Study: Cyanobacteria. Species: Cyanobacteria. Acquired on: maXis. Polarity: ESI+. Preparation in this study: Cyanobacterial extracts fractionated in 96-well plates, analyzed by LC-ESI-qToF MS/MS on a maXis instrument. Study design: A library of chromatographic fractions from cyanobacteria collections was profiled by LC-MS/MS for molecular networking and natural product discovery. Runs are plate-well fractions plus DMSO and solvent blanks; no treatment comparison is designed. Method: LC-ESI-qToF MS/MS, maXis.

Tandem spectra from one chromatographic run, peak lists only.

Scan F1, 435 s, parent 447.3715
mz_values = np.array([107.966, 133.105, 153.054, 161.056, 229.121, 241.120, 274.851, 292.103, 310.113, 312.216, 312.687, 401.105, 433.273, 445.238])
intensity_values = np.array([405, 428, 608, 345, 368, 338, 360, 353, 999, 360, 345, 390, 563, 585])

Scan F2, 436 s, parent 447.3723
mz_values = np.array([153.059, 163.149, 171.107, 175.078, 201.095, 211.102, 227.197, 292.100, 369.838, 401.236, 404.231, 432.257, 444.374, 445.237])
intensity_values = np.array([350, 350, 350, 335, 342, 342, 342, 556, 364, 350, 342, 999, 371, 742])

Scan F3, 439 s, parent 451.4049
mz_values = np.array([153.055, 175.037, 205.041, 243.207, 278.887, 285.222, 299.234, 308.161, 326.808, 389.105, 412.308, 432.260, 433.266, 449.261])
intensity_values = np.array([151, 320, 179, 256, 167, 304, 263, 189, 151, 160, 154, 189, 288, 999])

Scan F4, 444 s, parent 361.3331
mz_values = np.array([110.040, 223.128, 233.150, 234.160, 235.135, 266.153, 271.159, 273.184, 314.183, 315.194, 316.196, 343.214, 344.228, 359.217])
intensity_values = np.array([108, 92, 120, 292, 119, 138, 135, 135, 252, 999, 392, 111, 177, 271])

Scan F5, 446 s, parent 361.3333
mz_values = np.array([133.063, 226.952, 234.158, 257.185, 266.148, 274.148, 275.160, 276.164, 314.185, 315.191, 316.197, 320.258, 343.221, 359.221])
intensity_values = np.array([106, 79, 691, 108, 76, 111, 999, 189, 100, 660, 165, 127, 166, 171])

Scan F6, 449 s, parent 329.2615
mz_values = np.array([132.983, 147.117, 149.095, 155.088, 167.089, 193.099, 197.138, 214.909, 217.049, 219.133, 239.178, 240.104, 253.193, 325.284])
intensity_values = np.array([517, 563, 528, 999, 700, 551, 551, 528, 803, 780, 677, 551, 827, 551])

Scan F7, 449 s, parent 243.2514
mz_values = np.array([93.988, 97.100, 133.098, 138.068, 171.091, 171.118, 185.107, 186.116, 213.139, 219.926, 227.155, 228.165, 230.170, 234.126])
intensity_values = np.array([366, 358, 450, 374, 343, 473, 625, 999, 930, 374, 343, 892, 343, 381])

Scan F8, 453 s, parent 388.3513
mz_values = np.array([149.021, 167.109, 175.076, 192.113, 212.130, 233.162, 276.112, 278.179, 318.920, 320.176, 355.680, 364.102, 369.865, 386.307])
intensity_values = np.array([676, 691, 852, 735, 999, 647, 735, 852, 632, 735, 793, 661, 647, 691])

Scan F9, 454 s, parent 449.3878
mz_values = np.array([189.119, 199.148, 213.087, 214.064, 215.072, 268.110, 285.214, 285.249, 297.141, 350.182, 432.258, 433.265, 434.275, 447.253])
intensity_values = np.array([200, 243, 195, 304, 309, 224, 347, 295, 209, 271, 543, 999, 490, 538])

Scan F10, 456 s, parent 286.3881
mz_values = np.array([135.040, 147.997, 165.975, 170.042, 213.122, 216.101, 220.931, 243.210, 245.861, 256.147, 268.299, 269.298, 284.288, 284.330])
intensity_values = np.array([437, 385, 500, 531, 458, 531, 385, 427, 437, 572, 385, 395, 323, 999])

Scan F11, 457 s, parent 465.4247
mz_values = np.array([218.124, 249.130, 265.102, 266.946, 310.106, 311.204, 366.129, 401.181, 448.253, 462.755, 463.249, 463.279, 463.294, 463.780])
intensity_values = np.array([432, 490, 423, 452, 452, 519, 481, 423, 500, 452, 990, 999, 740, 442])

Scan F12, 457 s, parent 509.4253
mz_values = np.array([51.037, 185.045, 259.951, 285.213, 301.216, 302.241, 304.901, 381.175, 485.817, 506.209, 507.212, 507.260, 507.297, 507.331])
intensity_values = np.array([799, 671, 685, 828, 814, 771, 699, 671, 913, 999, 671, 742, 685, 728])
